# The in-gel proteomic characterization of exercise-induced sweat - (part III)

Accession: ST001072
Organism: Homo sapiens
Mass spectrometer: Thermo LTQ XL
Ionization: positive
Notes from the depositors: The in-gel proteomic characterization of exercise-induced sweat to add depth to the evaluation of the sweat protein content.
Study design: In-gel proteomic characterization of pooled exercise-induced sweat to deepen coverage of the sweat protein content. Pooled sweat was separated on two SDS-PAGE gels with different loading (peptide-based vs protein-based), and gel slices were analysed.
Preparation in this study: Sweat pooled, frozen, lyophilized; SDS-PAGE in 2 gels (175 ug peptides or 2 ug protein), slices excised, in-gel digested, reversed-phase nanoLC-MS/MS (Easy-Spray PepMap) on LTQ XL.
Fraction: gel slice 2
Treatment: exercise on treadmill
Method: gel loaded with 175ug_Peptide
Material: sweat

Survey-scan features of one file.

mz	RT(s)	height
406.133	430	2.4e4
424.897	736	3.9e4
690.830	742	2.4e4
428.919	743	2.3e4
962.781	748	2.9e4
560.872	755	1.1e5
832.823	755	3.8e4
430.914	765	1.7e5
1098.756	765	2.4e4
618.831	765	2.3e4
544.895	767	2.3e4
696.848	768	6.6e4
826.806	773	3.8e4
576.845	793	3.2e4
473.240	1108	4.3e4
591.232	1149	2.5e4
569.250	1153	6.3e4
509.218	1158	3.0e4
553.278	1170	5.1e4
559.295	1174	8.3e4
1106.529	1179	2.4e4
537.313	1183	1.8e5
515.331	1188	1.2e6
517.337	1208	3.3e4
846.444	1269	3.0e4
1065.524	1330	8.5e4
408.141	1330	2.9e4
1087.552	1367	5.2e4
820.356	1367	3.8e4
634.291	1367	2.3e4
1045.566	1376	8.7e5
1067.548	1376	1.1e5
1107.545	1376	8.3e4
1262.600	1376	6.0e4
758.417	1376	5.3e4
949.399	1376	4.2e4
1066.527	1376	3.6e4
932.481	1376	3.5e4
813.111	1376	3.5e4
590.326	1376	3.4e4
1099.485	1376	3.2e4
1069.524	1376	2.8e4
376.195	1376	2.5e4
489.279	1376	2.4e4
1090.533	1386	3.0e5
995.522	1386	1.9e5
1033.518	1386	1.3e5
484.068	1386	1.2e5
661.364	1386	7.2e4
1017.504	1386	4.9e4
1041.560	1386	3.7e4
631.317	1386	3.7e4
359.168	1386	3.0e4
677.363	1386	2.7e4
517.273	1386	2.6e4
1112.516	1386	2.6e4
819.386	1386	2.5e4
387.163	1386	2.3e4
443.041	1404	8.6e5
809.442	1404	3.9e5
1254.610	1404	1.6e5
445.037	1404	1.4e5
831.424	1404	9.0e4
1050.520	1404	3.4e4
876.455	1404	3.2e4
562.295	1404	3.2e4
999.447	1404	2.9e4
708.140	1404	2.8e4
963.488	1404	2.8e4
847.389	1404	2.6e4
463.226	1404	2.5e4
847.453	1413	3.8e4
474.979	1422	4.3e4
772.440	1422	2.6e4
993.502	1430	4.2e4
444.045	1440	9.7e4
858.444	1440	5.4e4
421.060	1449	7.0e4
459.007	1449	2.6e4
366.140	1467	3.7e4
809.407	1467	2.6e4
1131.513	1476	5.8e4
831.495	1485	1.9e5
853.477	1485	3.7e4
1165.587	1494	1.1e5
923.460	1494	3.3e4
1052.504	1494	2.8e4
567.289	1494	2.5e4
811.338	1503	3.7e4
993.502	1512	7.7e4
589.100	1512	2.7e4
842.511	1530	5.1e6
864.492	1530	5.7e5
832.490	1530	3.1e5
866.469	1530	1.1e5
472.288	1530	1.1e5
886.475	1530	9.6e4
836.431	1530	8.9e4
896.429	1530	8.3e4
895.422	1530	7.4e4
